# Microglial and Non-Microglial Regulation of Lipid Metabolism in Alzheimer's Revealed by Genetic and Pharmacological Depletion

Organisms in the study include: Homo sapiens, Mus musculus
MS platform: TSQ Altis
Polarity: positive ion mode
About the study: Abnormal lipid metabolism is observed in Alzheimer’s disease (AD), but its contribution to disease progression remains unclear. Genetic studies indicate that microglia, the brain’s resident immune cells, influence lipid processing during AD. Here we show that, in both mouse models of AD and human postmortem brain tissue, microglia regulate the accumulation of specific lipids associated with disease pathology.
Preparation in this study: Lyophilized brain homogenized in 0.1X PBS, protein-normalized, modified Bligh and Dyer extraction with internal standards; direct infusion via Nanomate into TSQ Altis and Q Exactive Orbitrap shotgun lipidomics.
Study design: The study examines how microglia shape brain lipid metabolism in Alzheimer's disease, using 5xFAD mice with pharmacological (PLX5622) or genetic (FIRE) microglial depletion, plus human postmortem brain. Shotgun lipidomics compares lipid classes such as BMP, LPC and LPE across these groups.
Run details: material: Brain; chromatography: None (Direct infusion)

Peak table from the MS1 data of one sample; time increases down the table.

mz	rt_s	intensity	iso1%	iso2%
985.6	26	2.7e5	-	-
609.6	26	2.5e5	-	-
751.9	26	2.4e5	-	-
997.8	26	2.4e5	-	-
974.1	26	1.9e5	-	-
894.3	27	3.1e5	-	-
624.1	27	2.9e5	-	-
611.8	27	2.8e5	-	-
615.9	27	2.7e5	-	-
540.1	27	2.3e5	-	-
971.6	27	3.1e5	-	-
504.2	28	3.1e5	-	-
994.7	28	3.1e5	83	-
875.8	28	3.0e5	-	-
629.0	28	3.0e5	-	-
969.5	28	2.8e5	-	-
937.0	28	2.7e5	-	-
611.2	29	3.0e5	-	-
968.5	29	2.8e5	-	-
874.8	29	2.6e5	-	-
990.3	29	2.3e5	-	-
957.9	29	3.1e5	96	-
955.9	29	3.0e5	-	-
939.8	29	1.8e5	-	-
950.6	30	2.8e5	-	-
883.0	30	3.1e5	-	-
689.9	30	2.7e5	-	-
876.3	30	2.6e5	-	-
993.7	30	2.3e5	-	-
917.1	31	2.9e5	-	-
979.5	31	3.1e5	-	-
950.1	31	2.8e5	-	-
878.1	31	2.6e5	-	-
964.9	31	2.5e5	-	-
587.8	32	3.1e5	-	-
969.9	32	3.0e5	-	-
544.6	32	2.2e5	-	-
977.6	32	3.0e5	82	-
890.7	32	3.0e5	-	-
527.7	32	2.7e5	-	-
968.6	32	2.6e5	-	-
991.5	32	2.2e5	-	-
952.2	32	2.2e5	-	-
866.1	33	3.0e5	-	-
644.2	33	3.0e5	-	-
962.1	33	2.7e5	-	-
983.9	33	2.5e5	-	-
686.7	33	2.1e5	-	-
927.9	33	1.9e5	-	-
989.5	33	3.0e5	-	-
963.1	33	2.8e5	-	-
910.9	33	2.3e5	-	-
670.2	34	3.1e5	-	-
585.9	34	2.7e5	-	-
518.8	34	2.9e5	-	-
983.1	34	2.8e5	-	-
992.2	34	2.4e5	-	-
984.8	34	2.3e5	-	-
504.3	35	3.0e5	-	-
663.9	35	3.0e5	-	-
956.3	35	2.3e5	-	-
941.1	35	2.9e5	-	-
982.3	36	2.4e5	-	-
987.2	36	2.4e5	-	-
713.9	36	2.0e5	-	-
542.7	36	2.9e5	-	-
715.5	36	2.6e5	-	-
675.8	37	2.8e5	-	-
959.1	37	2.8e5	-	-
993.7	37	2.6e5	-	-
686.1	37	2.7e5	-	-
902.9	37	2.6e5	-	-
975.3	37	2.4e5	-	-
921.3	38	3.1e5	-	-
954.3	38	3.1e5	-	-
997.6	38	2.5e5	-	-
923.3	38	2.3e5	-	-
986.7	38	3.0e5	99	-
890.6	38	2.8e5	-	-
995.2	38	2.0e5	-	-
972.3	38	2.0e5	-	-
992.4	38	1.9e5	-	-
648.1	39	2.9e5	-	-
907.3	39	2.8e5	-	-
585.7	39	2.3e5	-	-
878.0	39	2.2e5	-	-
978.5	39	3.1e5	-	-
716.5	39	3.1e5	-	-
920.3	39	2.6e5	-	-
674.8	40	3.0e5	-	-
970.3	40	2.9e5	-	-
615.8	40	3.1e5	-	-
906.2	40	2.7e5	-	-
564.0	41	3.1e5	-	-
626.9	41	2.9e5	-	-
560.3	41	2.8e5	-	-
585.0	41	2.7e5	-	-
623.8	41	2.6e5	-	-
988.2	41	2.4e5	-	-
967.6	41	3.1e5	-	-
531.8	41	3.0e5	-	-
588.3	41	3.0e5	-	-
910.0	41	2.9e5	-	-
979.4	41	2.8e5	-	-
748.9	41	2.6e5	-	-
925.3	41	2.0e5	-	-
720.3	42	3.1e5	-	-
626.3	42	3.0e5	-	-
673.4	42	2.9e5	-	-
540.1	42	2.8e5	-	-
935.9	42	2.7e5	-	-
620.5	42	2.7e5	-	-
837.1	43	3.0e5	-	-
886.9	43	3.0e5	-	-
986.4	43	2.9e5	-	-
903.3	43	2.6e5	-	-
973.3	43	2.5e5	-	-
972.7	43	3.1e5	-	-
915.7	43	3.1e5	-	-
702.2	43	3.0e5	-	-
616.0	43	2.8e5	-	-
985.4	43	2.7e5	-	-
974.7	43	2.3e5	-	-
927.1	43	1.6e5	-	-
975.6	44	3.0e5	-	-
858.8	44	3.0e5	-	-
954.5	44	2.9e5	-	-
984.0	44	2.8e5	-	-
882.8	44	2.3e5	-	-
886.0	44	2.9e5	-	-
924.9	44	2.9e5	-	-
772.9	44	2.2e5	-	-
991.5	44	2.2e5	-	-
893.6	45	3.0e5	-	-
990.8	45	2.9e5	98	-
586.1	45	2.8e5	-	-
734.8	45	2.6e5	-	-
584.9	45	2.6e5	-	-
876.8	46	2.9e5	-	-
977.4	46	2.8e5	-	-
995.2	46	2.4e5	-	-
727.9	46	2.4e5	-	-
683.9	46	3.1e5	-	-
543.1	46	3.1e5	-	-
620.0	46	2.9e5	-	-
876.2	47	3.1e5	-	-
628.5	47	3.1e5	-	-
542.3	47	2.8e5	-	-
981.2	47	2.7e5	-	-
874.8	47	2.4e5	-	-
543.7	47	3.1e5	-	-
973.8	47	2.9e5	-	-
843.7	47	2.9e5	-	-
534.0	48	3.1e5	-	-
941.1	48	2.9e5	-	-
998.8	48	2.8e5	-	-
917.3	48	2.7e5	-	-
994.3	48	2.4e5	-	-
888.7	48	3.1e5	-	-
584.4	48	3.1e5	-	-
920.8	48	2.8e5	-	-
936.2	48	2.8e5	-	-
933.3	48	2.2e5	-	-
716.8	49	3.0e5	-	-
513.8	49	2.9e5	-	-
967.9	49	2.7e5	-	-
990.6	49	3.0e5	-	-
919.5	49	2.8e5	-	-
997.4	50	3.0e5	-	-
881.6	50	2.9e5	-	-
959.6	50	2.9e5	-	-
665.2	50	2.7e5	-	-
940.1	50	2.6e5	-	-
882.7	50	2.9e5	-	-
979.8	50	2.4e5	-	-
677.9	50	2.4e5	-	-
889.5	51	3.0e5	-	-
905.6	51	2.7e5	-	-
971.2	51	2.2e5	-	-
991.9	51	1.9e5	-	-
675.9	52	3.1e5	-	-
959.0	52	3.0e5	-	-
953.5	52	2.8e5	-	-
666.6	52	2.8e5	-	-
972.1	52	2.7e5	-	-
964.2	52	2.5e5	-	-
504.3	52	2.3e5	-	-
986.3	52	2.3e5	-	-
627.2	52	3.1e5	-	-
672.3	52	3.1e5	-	-
923.9	52	2.0e5	-	-
872.1	53	3.1e5	-	-
665.5	53	2.9e5	-	-
715.6	53	2.9e5	-	-
955.9	53	2.6e5	-	-
720.5	53	3.1e5	-	-
956.5	53	3.1e5	-	-
629.7	53	3.0e5	-	-
968.5	53	3.0e5	88	-
911.1	53	2.8e5	-	-
903.1	53	2.8e5	-	-
998.8	53	2.7e5	-	-
987.1	53	2.6e5	-	-
989.0	53	2.0e5	-	-
640.2	54	3.1e5	-	-
970.7	54	2.8e5	-	-
949.6	54	2.7e5	-	-
999.4	54	2.5e5	-	-
655.6	54	3.1e5	-	-
719.4	54	3.1e5	-	-
926.4	54	2.9e5	-	-
982.2	54	2.8e5	-	-
954.6	54	2.6e5	-	-
670.8	54	2.4e5	-	-
527.8	55	3.1e5	-	-
624.4	55	2.9e5	-	-
885.2	55	2.7e5	-	-
984.0	55	2.6e5	-	-
543.3	55	2.6e5	-	-
963.3	55	2.5e5	-	-
528.6	55	3.1e5	-	-
686.2	55	3.0e5	-	-
701.1	55	3.0e5	-	-
967.2	55	2.9e5	-	-
609.5	55	2.8e5	-	-
852.0	55	2.6e5	-	-
544.4	56	2.7e5	-	-
933.3	56	2.7e5	-	-
898.0	56	2.6e5	-	-
519.8	56	2.3e5	-	-
623.8	56	3.1e5	-	-
997.6	56	2.8e5	-	-
961.6	56	2.8e5	-	-
588.6	56	1.8e5	-	-
522.0	57	3.1e5	-	-
620.5	57	3.0e5	-	-
543.5	57	2.9e5	-	-
610.4	57	2.7e5	-	-
967.8	57	2.0e5	-	-
923.0	57	2.8e5	-	-
941.8	57	2.8e5	-	-
938.8	57	2.6e5	-	-
719.2	57	2.5e5	-	-
715.3	57	2.5e5	-	-
970.3	57	2.3e5	-	-
627.7	58	3.1e5	-	-
714.7	58	3.1e5	-	-
906.5	58	3.0e5	-	-
953.1	58	2.9e5	-	-
618.8	58	2.8e5	-	-
527.3	58	3.1e5	-	-
615.5	58	2.8e5	-	-
971.3	58	2.8e5	-	-
604.7	58	2.6e5	-	-
935.1	59	3.1e5	-	-
981.5	59	2.8e5	-	-
673.9	59	2.1e5	-	-
728.1	59	3.1e5	-	-
914.0	59	3.1e5	-	-
985.6	59	3.0e5	-	-
689.4	59	2.9e5	-	-
965.6	59	2.8e5	-	-
987.9	59	2.8e5	-	-
881.8	59	2.7e5	-	-
983.4	59	2.7e5	-	-
622.2	59	2.6e5	-	-
520.9	59	2.6e5	-	-
587.7	59	2.5e5	-	-
673.4	60	3.1e5	-	-
868.8	60	3.0e5	-	-
887.5	60	3.0e5	-	-
892.7	60	2.9e5	-	-
927.5	60	2.7e5	-	-
648.4	60	2.6e5	-	-
872.9	60	2.6e5	-	-
972.1	60	2.6e5	-	-
919.6	60	2.6e5	-	-
763.1	301	3.1e5	-	-
904.6	301	2.7e5	-	-
953.7	303	2.9e5	-	-
981.9	303	2.6e5	-	-
997.7	303	2.2e5	-	-
951.8	303	2.2e5	-	-
977.1	303	2.0e5	-	-
963.5	303	2.3e5	-	-
875.8	303	2.1e5	-	-
969.8	303	2.1e5	-	-
933.3	304	2.8e5	-	-
952.7	304	2.8e5	-	-
983.7	304	2.1e5	-	-
906.9	304	1.8e5	-	-
624.9	305	2.3e5	-	-
626.8	305	2.3e5	-	-
642.8	305	2.2e5	-	-
620.0	305	2.1e5	-	-
929.1	305	1.9e5	-	-
964.4	306	2.5e5	53	-
910.9	306	2.3e5	-	-
676.8	306	2.0e5	-	-
996.0	306	1.9e5	94	-
648.1	307	2.4e5	-	-
967.4	307	2.3e5	-	-
924.1	307	2.3e5	-	-
943.2	307	2.2e5	-	-
664.8	307	2.2e5	-	-
898.2	307	3.1e5	-	-
630.3	307	2.9e5	-	-
691.4	307	2.9e5	-	-
937.1	307	2.5e5	-	-
904.9	307	2.4e5	-	-
666.0	307	2.3e5	-	-
614.5	307	2.3e5	-	-
654.9	307	2.2e5	-	-
936.0	307	2.2e5	-	-
677.1	307	2.2e5	-	-
678.6	307	2.0e5	-	-
635.9	308	3.0e5	-	-
609.4	308	2.5e5	-	-
906.2	308	2.1e5	-	-
992.0	308	1.8e5	-	-
913.0	308	1.4e5	-	-
890.0	309	2.9e5	-	-
806.0	309	2.8e5	-	-
686.3	309	2.5e5	-	-
728.6	309	2.2e5	-	-
871.0	309	1.9e5	-	-
829.8	310	3.0e5	-	-
683.9	310	2.9e5	-	-
613.9	310	2.3e5	-	-
992.8	310	1.9e5	-	-
938.9	310	1.5e5	-	-
672.4	311	2.9e5	-	-
635.2	311	2.8e5	-	-
868.9	311	2.4e5	-	-
901.1	311	1.7e5	-	-
706.6	311	2.7e5	-	-
615.2	311	2.5e5	-	-
628.9	311	2.5e5	-	-
665.4	311	2.4e5	-	-
658.8	311	2.2e5	-	-
837.8	312	3.0e5	-	-
704.0	312	2.3e5	-	-
910.1	312	2.2e5	-	-
998.9	312	2.0e5	-	-
640.6	313	2.7e5	-	-
901.8	313	2.6e5	-	-
940.9	313	2.3e5	-	-
705.8	313	2.3e5	-	-
881.8	314	2.6e5	-	-
954.7	314	2.2e5	-	-
979.1	314	2.1e5	-	-
975.8	314	2.0e5	-	-
956.9	314	2.0e5	-	-
600.9	315	3.1e5	-	-
894.8	315	2.4e5	-	-
878.2	315	2.8e5	-	-
677.3	315	2.2e5	-	-
955.3	315	2.1e5	-	-
660.1	315	1.7e5	-	-
989.6	316	2.6e5	-	-
962.1	316	2.5e5	-	-
998.1	316	2.4e5	-	-
886.0	316	2.3e5	-	-
928.2	316	2.3e5	-	-
964.2	316	1.7e5	-	-
968.1	316	1.7e5	-	-
919.2	316	1.5e5	-	-
829.1	317	2.9e5	-	-
691.1	317	2.8e5	-	-
903.2	317	2.3e5	-	-
859.8	317	1.4e5	-	-
629.1	318	2.8e5	-	-
659.5	318	2.6e5	-	-
948.6	318	2.5e5	-	-
706.3	318	2.5e5	-	-
879.3	318	2.3e5	-	-
886.9	318	2.3e5	-	-
994.0	318	2.0e5	-	-
872.9	318	1.8e5	-	-
707.2	319	2.9e5	-	-
690.4	319	2.9e5	-	-
885.1	319	2.5e5	-	-
664.7	319	2.4e5	-	-
726.9	319	2.3e5	-	-
990.4	319	2.2e5	-	-
993.0	319	1.8e5	-	-
968.9	319	1.7e5	-	-
645.7	319	2.8e5	-	-
646.9	319	2.5e5	-	-
639.8	319	2.4e5	-	-
907.8	319	2.3e5	-	-
952.1	319	2.2e5	-	-
662.1	319	2.2e5	-	-
987.4	319	2.1e5	-	-
898.9	319	1.9e5	-	-
983.8	319	1.9e5	-	-
620.1	319	1.7e5	-	-
659.9	320	2.7e5	-	-
926.8	320	2.4e5	-	-
714.8	320	2.3e5	-	-
